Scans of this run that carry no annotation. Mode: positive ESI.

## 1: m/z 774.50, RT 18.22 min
281.0497 (120), 518.3005 (128), 560.3234 (174), 752.5047 (394), 753.4393 (999), 753.5139 (119), 754.4402 (376), 755.3348 (172), 755.4359 (173), 755.4775 (149), 758.2171 (532), 758.4819 (173), 759.2240 (449), 760.2196 (239), 761.2265 (132), 761.4207 (119), 763.4937 (251), 766.4810 (204), 767.5153 (155), 769.4205 (120), 771.3996 (240), 772.5087 (162)

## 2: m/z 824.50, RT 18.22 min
518.3004 (51), 560.3133 (40), 801.5065 (76), 802.5157 (76), 804.5014 (47), 805.6139 (41), 806.5640 (45), 807.4248 (50), 811.4137 (46), 811.4624 (37), 811.5344 (81), 812.5332 (42), 813.4548 (43), 814.4996 (60), 817.4753 (999), 818.4806 (478), 819.3491 (44), 819.4756 (223), 820.4824 (92), 820.5659 (115), 821.4796 (46), 821.5653 (38)

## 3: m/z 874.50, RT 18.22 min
518.3016 (66), 520.3162 (35), 548.3251 (41), 560.3104 (53), 727.2490 (35), 734.3707 (35), 785.3868 (36), 858.5399 (38), 861.3477 (51), 861.4998 (999), 862.5029 (594), 863.5087 (302), 864.5120 (83), 865.5094 (40), 866.5780 (43), 867.5447 (43), 867.5942 (64), 868.6013 (41), 868.6871 (34), 870.4876 (39), 871.4364 (34), 872.5601 (66)

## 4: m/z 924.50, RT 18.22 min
112.8954 (121), 518.3029 (145), 560.3151 (211), 694.3713 (239), 696.3748 (114), 750.3333 (155), 768.3276 (157), 794.3243 (128), 810.2938 (149), 905.5197 (999), 906.5295 (722), 907.5066 (247), 908.5259 (130), 909.2772 (288), 910.5188 (96), 913.4516 (207), 914.3203 (103), 915.5548 (109), 922.0151 (214), 922.2888 (104), 922.5357 (110), 922.9924 (104)

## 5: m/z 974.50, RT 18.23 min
518.3019 (516), 560.3133 (610), 694.3702 (314), 824.3152 (286), 886.2100 (334), 898.2723 (489), 900.2233 (374), 950.5681 (734), 951.5625 (292), 952.5236 (448), 952.8167 (269), 956.5038 (309), 958.1808 (309), 960.1799 (350), 962.5742 (331), 963.5267 (464), 966.5187 (349), 967.6167 (271), 968.6449 (272), 970.1594 (311), 971.4160 (389), 972.6420 (999)

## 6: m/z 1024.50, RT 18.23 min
480.3505 (285), 518.3016 (999), 520.3075 (418), 521.3241 (269), 560.3083 (962), 708.3429 (278), 888.2340 (426), 1000.5699 (329), 1003.4137 (392), 1003.6254 (288), 1003.9716 (370), 1004.5626 (371), 1006.6476 (371), 1007.0643 (330), 1012.0002 (289), 1017.0201 (290), 1017.4390 (290), 1017.5823 (249), 1018.5670 (332), 1018.7142 (584), 1021.5333 (249), 1022.6279 (626)

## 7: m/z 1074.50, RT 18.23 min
518.2917 (263), 560.3130 (353), 561.3248 (156), 810.8564 (187), 913.0738 (199), 926.2192 (200), 930.1541 (200), 942.1838 (353), 990.0662 (155), 1051.6942 (160), 1053.7761 (213), 1054.3594 (213), 1055.6399 (320), 1056.0934 (214), 1056.3198 (242), 1058.6467 (214), 1059.4969 (160), 1063.0947 (161), 1064.5386 (430), 1066.4930 (161), 1067.5198 (161), 1067.6403 (999)

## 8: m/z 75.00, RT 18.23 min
51.0213 (62), 53.0030 (86), 53.0386 (86), 55.0556 (61), 56.0482 (68), 58.0661 (68), 59.0495 (999), 60.0489 (48), 60.0791 (116), 61.0280 (44), 65.0385 (42), 69.0444 (221), 70.0648 (131)

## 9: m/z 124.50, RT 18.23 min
57.0719 (129), 58.0654 (327), 59.0492 (265), 59.0725 (140), 65.0388 (164), 69.0711 (54), 72.0834 (106), 73.0661 (381), 77.0391 (62), 81.0706 (52), 91.0540 (146), 93.0565 (73), 95.0838 (78), 108.0831 (83), 109.0764 (58), 111.0890 (66), 114.0913 (144), 118.0873 (999), 119.0876 (99), 120.0812 (124), 121.0294 (157), 122.0992 (135)

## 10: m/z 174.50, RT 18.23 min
73.0655 (214), 77.0366 (145), 105.0693 (184), 107.0471 (167), 117.0638 (194), 130.0640 (146), 131.0826 (147), 133.0674 (157), 135.0443 (329), 135.1074 (150), 149.0233 (458), 150.0262 (184), 151.1343 (149), 157.0963 (184), 158.0965 (337), 158.1532 (999), 162.1127 (150), 163.0362 (205), 163.1258 (191), 165.0688 (220), 167.1116 (171), 170.0963 (196)

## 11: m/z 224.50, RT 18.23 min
57.0688 (169), 91.0519 (211), 93.0681 (213), 129.0673 (234), 131.0851 (200), 133.0983 (197), 135.1173 (185), 149.0220 (999), 159.0662 (288), 165.0553 (180), 173.0804 (160), 177.0554 (199), 177.1258 (162), 179.1077 (470), 193.1215 (169), 204.1393 (201), 205.1575 (935), 207.1669 (202), 217.1090 (290), 219.1766 (185), 220.1794 (417), 222.1143 (172)

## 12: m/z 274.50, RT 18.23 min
149.0244 (999), 150.0267 (122), 191.0867 (83), 201.0481 (33), 205.0874 (72), 253.2171 (38), 256.2997 (75), 270.2807 (38), 270.3176 (56)

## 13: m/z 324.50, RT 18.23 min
91.0542 (154), 112.8953 (195), 147.0802 (763), 221.1233 (171), 261.1860 (221), 277.2155 (141), 279.1986 (489), 279.2356 (212), 280.2056 (171), 291.2378 (152), 295.2323 (194), 297.2377 (161), 301.1459 (177), 303.2350 (178), 304.3017 (999), 305.3071 (236), 309.2060 (206), 310.2400 (171), 311.2197 (260), 312.3311 (203), 316.2833 (340), 317.1158 (224)

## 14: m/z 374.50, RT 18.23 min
95.0854 (197), 121.1003 (209), 133.1002 (189), 147.0783 (213), 148.0820 (202), 149.0236 (999), 266.9971 (191), 293.2325 (190), 304.2369 (189), 305.2441 (285), 315.2298 (192), 321.2465 (330), 335.2659 (208), 339.2565 (226), 355.0779 (325), 357.2758 (626), 363.2438 (212), 365.1517 (318), 365.2092 (201), 365.2790 (263), 367.2243 (269), 371.3098 (236)

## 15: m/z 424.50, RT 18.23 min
133.0876 (149), 149.0207 (171), 173.1330 (129), 185.1194 (205), 209.1422 (134), 279.2297 (999), 280.2320 (161), 337.2621 (129), 341.0188 (139), 361.2984 (150), 375.2834 (135), 389.2727 (155), 391.2803 (218), 395.2956 (202), 404.2617 (254), 405.2569 (176), 407.2714 (251), 409.2806 (212), 410.3131 (167), 411.3005 (171), 412.3430 (142), 415.3040 (161)

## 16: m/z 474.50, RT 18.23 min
104.1063 (700), 124.9990 (443), 181.0282 (415), 184.0738 (999), 240.1006 (537), 279.2332 (800), 341.0201 (634), 429.0873 (508), 429.3336 (594), 437.3233 (518), 443.3128 (505), 445.1245 (560), 446.1222 (374), 447.1266 (353), 447.3446 (619), 451.3663 (834), 455.3341 (278), 461.3116 (399), 465.3554 (500), 467.2809 (919), 467.3596 (523), 468.3804 (468)

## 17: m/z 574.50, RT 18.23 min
133.0865 (143), 227.2011 (254), 489.3215 (386), 495.3906 (381), 512.4182 (893), 513.4203 (324), 539.4072 (299), 550.3458 (195), 551.3474 (202), 555.3425 (186), 555.4090 (190), 556.4340 (572), 557.3917 (162), 559.2932 (179), 560.3130 (999), 561.3145 (532), 562.3070 (225), 563.2054 (143), 563.3344 (288), 567.1510 (169), 572.3646 (168), 572.4376 (651)

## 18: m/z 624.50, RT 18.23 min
227.2007 (255), 281.0467 (153), 355.0697 (514), 356.0739 (187), 533.3432 (481), 534.3456 (180), 539.4102 (221), 556.4413 (999), 557.4437 (387), 600.4348 (312), 605.3530 (167), 607.2265 (408), 609.2484 (218), 610.1835 (896), 611.1835 (607), 612.1807 (479), 613.1818 (164), 616.1714 (235), 616.4613 (668), 617.4646 (217), 621.3619 (779), 622.3626 (219)

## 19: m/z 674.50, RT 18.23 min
227.1998 (132), 429.0935 (152), 533.3475 (115), 577.3759 (501), 578.3755 (112), 579.3853 (126), 600.4624 (342), 616.1903 (137), 651.2605 (680), 651.4218 (117), 652.2639 (136), 653.2562 (261), 657.3755 (113), 660.4908 (257), 661.4971 (163), 662.4457 (212), 664.4344 (178), 665.3891 (999), 666.3926 (293), 667.4017 (201), 671.4550 (230), 672.4666 (124)

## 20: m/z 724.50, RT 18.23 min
227.2023 (117), 518.2979 (98), 621.3865 (129), 701.3980 (193), 702.3875 (114), 703.3616 (80), 704.5037 (80), 705.3143 (92), 705.4869 (130), 709.2174 (191), 709.4070 (999), 710.4096 (516), 711.2861 (80), 711.4261 (265), 712.4615 (126), 714.4220 (130), 715.4931 (146), 716.4738 (115), 717.4302 (69), 718.3666 (173), 719.4196 (127), 721.4643 (100)

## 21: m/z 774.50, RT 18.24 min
133.0865 (166), 277.2178 (169), 560.3203 (112), 735.4684 (119), 752.5102 (999), 753.4330 (920), 753.5102 (574), 754.4674 (378), 755.4470 (225), 756.3375 (110), 758.2169 (395), 759.2416 (224), 759.5007 (132), 760.2220 (263), 760.4880 (164), 761.2217 (263), 764.4247 (109), 765.3720 (115), 765.4413 (109), 769.4741 (110), 770.4350 (121), 772.4699 (244)

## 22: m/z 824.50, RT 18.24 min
518.3106 (43), 560.3024 (59), 582.5296 (46), 803.5621 (41), 804.5704 (72), 805.5207 (39), 806.5050 (57), 807.4872 (38), 810.4181 (47), 811.5145 (94), 812.5151 (58), 815.4304 (44), 816.6389 (33), 817.4726 (999), 818.4763 (473), 819.4781 (175), 820.5267 (130), 821.5563 (36)

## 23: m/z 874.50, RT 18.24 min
560.3166 (69), 566.4960 (37), 644.4634 (44), 651.5593 (36), 680.3848 (43), 758.3823 (59), 853.4850 (44), 854.4913 (51), 855.5490 (60), 858.5868 (39), 859.3635 (37), 859.4705 (66), 861.4968 (999), 862.5007 (581), 863.5056 (173), 864.4982 (100), 865.3229 (46), 865.4891 (37), 865.6253 (49), 867.5462 (82), 868.5524 (58), 871.5062 (37)

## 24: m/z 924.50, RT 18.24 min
518.2903 (140), 520.3099 (87), 544.3500 (82), 692.3702 (77), 810.2949 (92), 812.2886 (92), 828.2760 (80), 840.2313 (98), 903.4974 (88), 905.5200 (999), 906.2457 (164), 906.5234 (595), 907.5155 (318), 908.2544 (88), 908.5344 (124), 909.5432 (116), 911.3958 (80), 911.4827 (80), 911.5777 (84), 912.2632 (111), 915.5344 (93), 922.0336 (201)

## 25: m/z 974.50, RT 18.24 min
518.2995 (664), 560.3099 (999), 692.3696 (503), 694.3885 (526), 814.3784 (629), 951.5398 (623), 953.5253 (555), 955.4586 (718), 958.1399 (682), 958.6074 (776), 960.1531 (867), 962.1589 (902), 963.4416 (558), 964.1230 (619), 965.5042 (658), 966.1182 (806), 967.5630 (563), 968.4770 (627), 970.5165 (655), 972.1517 (688), 972.5079 (685), 972.6183 (815)

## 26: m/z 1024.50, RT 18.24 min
518.3006 (610), 520.3063 (391), 560.3027 (498), 932.1666 (406), 944.1875 (409), 974.1348 (508), 1001.1525 (694), 1002.6771 (361), 1005.0318 (482), 1006.1772 (547), 1006.4501 (484), 1007.5694 (999), 1008.0371 (362), 1008.4720 (603), 1009.2167 (362), 1010.5938 (362), 1011.9013 (544), 1012.6255 (665), 1015.3978 (363), 1015.5875 (638), 1017.6030 (395), 1021.5277 (766)

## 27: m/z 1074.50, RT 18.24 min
518.2961 (999), 560.3168 (611), 562.3120 (792), 1051.5776 (747), 1052.5117 (879), 1053.5685 (499), 1054.5649 (915), 1058.6007 (833), 1059.5566 (675), 1060.5928 (378), 1064.5732 (585), 1065.6379 (669), 1066.5648 (502), 1066.7954 (418), 1066.9246 (418), 1067.6396 (502), 1070.1270 (760), 1070.4609 (586), 1070.8491 (587), 1071.6309 (503), 1072.1204 (670), 1072.3522 (507)

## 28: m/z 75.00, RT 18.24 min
53.0020 (115), 53.0395 (108), 58.0607 (82), 59.0500 (999), 60.0476 (95), 60.0806 (35), 61.0275 (98), 65.0387 (36), 67.0487 (58), 69.0448 (278), 70.0642 (98), 72.0449 (42), 72.0808 (92)

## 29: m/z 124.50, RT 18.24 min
58.0647 (916), 59.0485 (559), 59.0716 (240), 65.0382 (379), 69.0698 (105), 72.0798 (138), 73.0649 (369), 77.0378 (222), 79.0540 (126), 91.0524 (190), 93.0580 (148), 95.0440 (101), 106.0666 (99), 107.0720 (111), 108.0811 (204), 109.0102 (96), 109.0742 (160), 114.0905 (90), 118.0846 (999), 119.0872 (123), 121.0289 (228), 122.0950 (271)

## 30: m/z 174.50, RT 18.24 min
73.0637 (200), 89.0557 (163), 91.0528 (169), 105.0646 (220), 107.0483 (192), 107.0805 (257), 131.0829 (164), 133.0643 (180), 135.0448 (406), 135.1007 (284), 149.0230 (533), 150.0277 (205), 157.0867 (217), 158.0944 (236), 158.1525 (999), 161.1015 (213), 162.1088 (235), 163.0401 (199), 163.1264 (188), 164.1388 (204), 165.0665 (368), 170.0938 (285)

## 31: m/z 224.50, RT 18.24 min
57.0692 (334), 73.0629 (222), 77.0372 (176), 91.0520 (228), 93.0683 (230), 95.0830 (200), 121.0284 (257), 129.0677 (188), 145.1030 (204), 149.0226 (999), 159.0666 (278), 177.0537 (180), 179.1082 (277), 188.1078 (185), 195.1302 (184), 204.1392 (382), 205.1582 (812), 206.1632 (225), 214.0919 (193), 217.1090 (215), 219.1749 (206), 220.1825 (572)

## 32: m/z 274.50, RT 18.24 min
57.0690 (34), 81.0692 (31), 121.0287 (40), 149.0239 (999), 149.1281 (32), 150.0274 (124), 158.1913 (34), 186.2227 (45), 191.0872 (95), 205.0861 (76), 253.2196 (38), 256.3033 (97), 270.2827 (31), 270.3185 (44)

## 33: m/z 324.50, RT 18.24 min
91.0547 (232), 112.8957 (199), 133.1000 (215), 147.0815 (873), 195.1339 (225), 243.1738 (235), 261.1862 (210), 279.1978 (512), 279.2301 (321), 281.2503 (209), 283.1789 (227), 295.2326 (397), 300.3550 (229), 301.1444 (289), 303.2326 (226), 304.2990 (999), 305.3015 (304), 309.2243 (489), 311.2126 (385), 313.2284 (244), 316.2837 (282), 317.1208 (282)

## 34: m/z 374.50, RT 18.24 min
129.0530 (192), 147.0780 (205), 149.0218 (999), 163.0739 (344), 167.0351 (225), 303.2329 (427), 321.2445 (259), 325.2485 (221), 333.2521 (249), 335.2693 (194), 351.1919 (255), 351.2471 (204), 355.0675 (390), 357.2815 (666), 359.2065 (221), 363.2513 (197), 365.2127 (198), 365.2711 (271), 366.3012 (302), 367.2209 (235), 371.1017 (320), 371.2608 (204)

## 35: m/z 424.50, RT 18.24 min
133.0861 (228), 185.1175 (157), 221.1539 (183), 279.2327 (999), 280.2347 (184), 357.2669 (195), 383.2966 (188), 391.2879 (236), 395.2951 (162), 401.3227 (203), 403.2888 (193), 404.2588 (284), 407.2653 (371), 407.3265 (153), 408.2671 (179), 409.2829 (209), 410.3074 (367), 411.3072 (382), 412.3480 (283), 413.2770 (162), 419.3036 (170), 421.2899 (197)

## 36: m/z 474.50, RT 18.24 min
86.0955 (299), 104.1056 (858), 124.9996 (443), 133.0856 (348), 181.0260 (528), 184.0722 (999), 240.1010 (538), 279.2326 (659), 341.0180 (842), 429.0881 (507), 429.3350 (666), 437.3304 (499), 445.1177 (698), 446.1169 (310), 447.3491 (669), 451.3557 (573), 455.3409 (301), 461.3146 (372), 465.3470 (636), 467.2747 (666), 467.3517 (716), 468.3765 (722)

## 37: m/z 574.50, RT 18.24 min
133.0859 (250), 227.2011 (387), 489.3129 (432), 490.3246 (157), 495.3863 (444), 501.2376 (195), 512.4148 (999), 513.4119 (361), 539.3852 (244), 550.3413 (193), 551.3446 (221), 552.3325 (167), 555.3372 (242), 555.4072 (201), 556.4315 (584), 557.3983 (387), 560.3104 (901), 561.3150 (571), 562.3185 (235), 563.2101 (178), 563.3351 (207), 572.4290 (791)

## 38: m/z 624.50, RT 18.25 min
227.1995 (325), 355.0695 (481), 356.0714 (205), 533.3475 (516), 534.3445 (173), 539.4170 (195), 556.4438 (999), 557.4421 (485), 583.4202 (184), 600.4491 (426), 601.4548 (241), 605.3545 (194), 607.2309 (433), 609.2610 (209), 610.1882 (773), 611.1866 (458), 612.1854 (526), 613.1951 (184), 616.1725 (210), 616.4638 (598), 621.3666 (649), 622.3585 (493)

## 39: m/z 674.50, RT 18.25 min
227.1986 (231), 429.0899 (226), 577.3702 (890), 578.3755 (236), 579.3708 (162), 600.4671 (624), 601.4797 (205), 616.1786 (170), 651.2583 (543), 652.2600 (249), 652.4106 (192), 653.2596 (175), 658.3852 (156), 660.4941 (280), 661.4632 (201), 662.4073 (194), 663.4295 (194), 665.3801 (999), 666.3832 (436), 667.3907 (375), 671.4526 (239), 672.4617 (145)

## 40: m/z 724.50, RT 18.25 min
227.2010 (109), 470.5728 (81), 518.2936 (91), 591.2561 (68), 621.3870 (181), 622.4013 (107), 644.5021 (78), 701.3842 (227), 702.5056 (85), 704.5165 (96), 706.3308 (68), 709.4167 (999), 710.4130 (290), 711.4319 (214), 712.4383 (118), 713.3524 (92), 713.4557 (92), 714.3677 (107), 715.4543 (165), 715.5171 (83), 716.4903 (86), 722.4163 (68)

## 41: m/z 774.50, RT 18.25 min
133.0865 (166), 177.1114 (77), 277.2188 (104), 281.0545 (65), 667.3938 (69), 735.5017 (142), 749.4067 (73), 752.5174 (999), 753.4368 (560), 753.5198 (411), 754.4329 (181), 754.5195 (135), 755.4406 (239), 758.2346 (153), 759.2210 (138), 759.3605 (73), 760.2218 (129), 760.4293 (74), 765.4586 (98), 766.4855 (80), 767.4744 (68), 772.4795 (71)

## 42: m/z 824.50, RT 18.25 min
560.3239 (37), 801.4996 (51), 802.4991 (31), 804.5357 (39), 806.5563 (36), 810.5058 (59), 811.3287 (35), 811.5061 (109), 812.5485 (51), 813.5172 (34), 814.5125 (46), 816.4791 (37), 817.3849 (55), 817.4771 (999), 818.4760 (500), 819.4760 (240), 820.4899 (127), 822.4043 (41)

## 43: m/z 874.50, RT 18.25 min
518.2905 (50), 560.3110 (51), 620.4346 (53), 658.4333 (44), 660.4731 (42), 851.4445 (45), 852.5714 (38), 856.4642 (55), 856.5548 (46), 857.4263 (41), 857.5679 (67), 858.5126 (57), 861.4943 (999), 862.5052 (680), 863.3746 (44), 863.4915 (337), 864.4783 (89), 864.5786 (53), 866.8626 (67), 867.5696 (67), 871.5162 (43), 872.5851 (48)

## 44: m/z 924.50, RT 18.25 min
470.5714 (75), 560.3276 (78), 680.4039 (70), 750.3705 (114), 754.3134 (140), 796.3260 (101), 848.2937 (86), 901.5257 (67), 905.5211 (999), 906.5363 (495), 907.2725 (144), 907.5073 (315), 908.3016 (125), 908.6176 (135), 909.2552 (117), 909.5433 (104), 910.4952 (68), 910.5663 (72), 913.5087 (72), 913.5925 (68), 918.4814 (82), 922.0018 (173)

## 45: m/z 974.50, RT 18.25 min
518.3043 (493), 560.3188 (383), 607.2353 (299), 680.3868 (300), 696.4047 (372), 750.3387 (294), 950.5668 (709), 951.5696 (999), 954.4813 (436), 956.1298 (456), 957.4452 (498), 960.6183 (540), 962.1763 (583), 962.4265 (291), 965.5622 (378), 966.2004 (333), 967.5073 (480), 967.8492 (334), 968.5469 (315), 971.5555 (441), 971.9086 (376), 972.6591 (526)

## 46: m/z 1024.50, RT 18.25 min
518.3059 (618), 520.2989 (670), 560.3124 (553), 958.2013 (370), 960.2080 (555), 976.1732 (373), 989.4597 (329), 991.3174 (423), 1000.1540 (500), 1003.4487 (331), 1003.6224 (308), 1004.5681 (645), 1004.7957 (379), 1008.0438 (332), 1010.6102 (332), 1012.7394 (431), 1014.5653 (999), 1015.5952 (333), 1018.4100 (429), 1018.5402 (288), 1019.1099 (336), 1019.5999 (526)

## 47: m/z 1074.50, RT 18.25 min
518.3024 (484), 520.3260 (999), 562.3253 (534), 607.2304 (463), 960.1564 (931), 962.1748 (847), 1053.6282 (403), 1054.7561 (403), 1055.3668 (891), 1057.7028 (727), 1058.5847 (404), 1059.4766 (487), 1060.6167 (404), 1061.5989 (486), 1062.5723 (810), 1062.6571 (486), 1062.8325 (407), 1067.6022 (893), 1071.3230 (406), 1071.8732 (488), 1072.2477 (813), 1072.6454 (407)

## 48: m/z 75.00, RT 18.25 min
53.0031 (113), 53.0374 (58), 55.0534 (82), 56.0511 (39), 59.0491 (999), 60.0489 (34), 60.0810 (48), 61.0310 (93), 69.0441 (151), 70.0662 (52), 71.0571 (67), 72.0789 (64), 73.0629 (45)

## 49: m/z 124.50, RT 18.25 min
55.0535 (91), 58.0644 (999), 59.0481 (528), 59.0716 (230), 65.0377 (270), 72.0792 (250), 73.0635 (254), 77.0375 (217), 79.0519 (106), 80.0512 (93), 91.0532 (181), 93.0560 (89), 96.0752 (87), 100.0740 (100), 103.0518 (102), 107.0720 (92), 108.0791 (193), 109.0106 (139), 114.0905 (123), 118.0847 (888), 121.0283 (118), 122.0986 (160)

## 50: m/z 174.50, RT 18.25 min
59.0487 (181), 73.0654 (279), 91.0557 (312), 93.0649 (177), 105.0725 (153), 107.0500 (182), 107.0847 (151), 115.0549 (148), 130.0658 (257), 133.0642 (168), 135.0444 (497), 135.1018 (215), 149.0230 (661), 156.0836 (158), 158.1027 (379), 158.1562 (999), 161.0897 (136), 162.1146 (244), 163.0419 (142), 164.1430 (162), 165.0662 (147), 170.0999 (170)

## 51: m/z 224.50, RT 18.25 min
57.0703 (306), 93.0709 (210), 95.0849 (153), 129.0683 (241), 133.1042 (179), 145.0999 (146), 149.0254 (793), 159.0668 (342), 165.0567 (251), 177.0569 (168), 177.1287 (161), 179.1096 (348), 193.1239 (183), 204.1411 (204), 205.1608 (999), 206.1639 (205), 207.1697 (155), 211.0916 (183), 217.1120 (140), 219.1745 (226), 220.1812 (342), 222.1174 (267)

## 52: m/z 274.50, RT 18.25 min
57.0704 (35), 121.0299 (37), 149.0246 (999), 150.0276 (187), 158.1919 (33), 191.0862 (71), 205.0865 (64), 253.2173 (37), 256.3018 (86), 270.3162 (43)

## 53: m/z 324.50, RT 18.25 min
112.8945 (171), 147.0794 (752), 163.0749 (185), 243.1736 (205), 261.1857 (268), 277.2143 (230), 279.1924 (597), 279.2290 (201), 291.2329 (190), 293.2289 (190), 295.2249 (242), 300.3476 (165), 301.1396 (193), 304.3003 (999), 305.3045 (274), 307.2480 (175), 309.1984 (494), 311.2152 (308), 313.2237 (212), 314.3403 (173), 316.2809 (331), 317.1161 (174)

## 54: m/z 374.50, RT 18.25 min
112.8939 (225), 135.1160 (218), 147.0775 (267), 149.0236 (999), 163.0746 (468), 266.9987 (221), 279.2291 (300), 303.2293 (296), 321.2431 (289), 347.2527 (213), 351.1855 (396), 354.2387 (314), 355.3243 (232), 357.2781 (609), 359.2356 (243), 363.2571 (531), 365.1512 (297), 365.2097 (224), 365.2724 (236), 366.2963 (315), 367.2200 (292), 370.2436 (231)

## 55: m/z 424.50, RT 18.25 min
133.0882 (296), 145.1044 (214), 221.1510 (194), 277.2163 (186), 279.2309 (999), 341.0334 (178), 345.2835 (214), 357.2866 (210), 373.2753 (260), 389.2666 (233), 391.2881 (319), 403.2988 (376), 404.2647 (319), 407.2809 (514), 410.3081 (400), 411.3131 (327), 412.3442 (205), 413.2939 (201), 414.3012 (181), 417.2530 (226), 419.3125 (212), 421.2400 (183)

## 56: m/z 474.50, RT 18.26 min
104.1076 (638), 125.0011 (265), 133.0868 (427), 181.0281 (415), 184.0747 (999), 227.2032 (262), 240.1014 (476), 279.2344 (522), 341.0180 (628), 342.0197 (219), 429.0881 (357), 429.3397 (414), 437.3325 (251), 445.1243 (422), 447.3488 (423), 451.3535 (400), 455.3380 (226), 461.2955 (527), 465.3550 (525), 467.2796 (474), 467.3592 (814), 468.3794 (480)

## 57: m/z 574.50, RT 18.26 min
133.0852 (196), 227.2014 (262), 489.3176 (320), 495.3935 (329), 501.2408 (142), 512.4164 (868), 513.4147 (331), 539.3953 (320), 550.3441 (152), 551.3310 (305), 555.3253 (257), 555.4088 (195), 556.4349 (550), 557.4155 (272), 559.2979 (101), 560.3099 (743), 561.3196 (423), 563.2048 (136), 563.3333 (197), 567.1490 (141), 569.3193 (144), 572.4354 (999)

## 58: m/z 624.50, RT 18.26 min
227.2002 (283), 355.0685 (511), 356.0681 (199), 533.3441 (516), 534.3531 (173), 539.4128 (150), 556.4407 (999), 557.4421 (267), 583.4109 (182), 600.4468 (366), 601.4522 (208), 607.2322 (323), 607.3589 (189), 610.1856 (703), 611.1891 (433), 611.3342 (203), 612.1876 (403), 616.1754 (266), 616.4564 (484), 617.4625 (149), 621.3618 (790), 622.3646 (272)

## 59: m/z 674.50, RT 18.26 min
227.2005 (160), 341.0237 (211), 429.0933 (237), 577.3737 (645), 578.3810 (272), 579.3828 (180), 583.4475 (288), 600.4725 (936), 601.4762 (321), 616.1840 (189), 621.3906 (206), 651.2574 (612), 651.3745 (148), 652.2706 (160), 653.2711 (182), 657.3433 (148), 660.4909 (345), 661.4857 (153), 665.3937 (999), 666.3892 (391), 667.3771 (299), 671.4677 (150)

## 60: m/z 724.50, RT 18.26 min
227.1999 (128), 621.4028 (298), 622.4009 (104), 644.4957 (275), 645.5093 (130), 701.3821 (183), 702.4368 (85), 704.4474 (139), 704.5394 (232), 705.2090 (88), 705.5200 (155), 707.3695 (103), 708.4627 (196), 709.4136 (999), 710.4204 (337), 711.4271 (241), 713.4248 (85), 714.3774 (96), 715.4830 (252), 716.4933 (130), 719.4330 (160), 722.4753 (93)

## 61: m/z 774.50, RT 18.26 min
133.0871 (61), 177.1115 (52), 277.2172 (60), 735.4925 (102), 736.5068 (47), 751.4590 (42), 752.5200 (999), 753.4331 (127), 753.5223 (452), 754.5281 (260), 755.4733 (115), 757.4518 (39), 758.2268 (123), 758.4512 (64), 759.2324 (125), 759.5289 (62), 760.2314 (67), 761.2253 (49), 761.4753 (49), 763.4320 (39), 767.3530 (56), 768.4873 (49)

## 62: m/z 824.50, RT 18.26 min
802.4854 (30), 804.5581 (52), 805.4042 (35), 805.5004 (33), 806.4882 (41), 807.5078 (39), 811.5035 (90), 812.5115 (59), 814.5081 (53), 817.4700 (999), 818.4695 (433), 819.4725 (177), 820.4831 (59), 820.5688 (61), 821.4258 (35)

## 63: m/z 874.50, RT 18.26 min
518.2974 (67), 602.4548 (56), 682.3774 (41), 819.0179 (41), 852.5259 (49), 853.4625 (51), 854.5394 (51), 856.2839 (55), 858.5620 (40), 859.4166 (161), 860.5050 (56), 861.4972 (999), 862.4935 (418), 863.4994 (164), 865.5105 (35), 865.5814 (42), 866.4840 (56), 867.6028 (38), 868.5959 (37), 869.4924 (37), 871.4952 (52), 872.0842 (68)

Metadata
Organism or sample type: Homo sapiens
Instrument: TripleTOF 5600+
Clinical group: NASH with hepatocellular carcinoma
Method: SWATH positive mode
Material: serum
Project: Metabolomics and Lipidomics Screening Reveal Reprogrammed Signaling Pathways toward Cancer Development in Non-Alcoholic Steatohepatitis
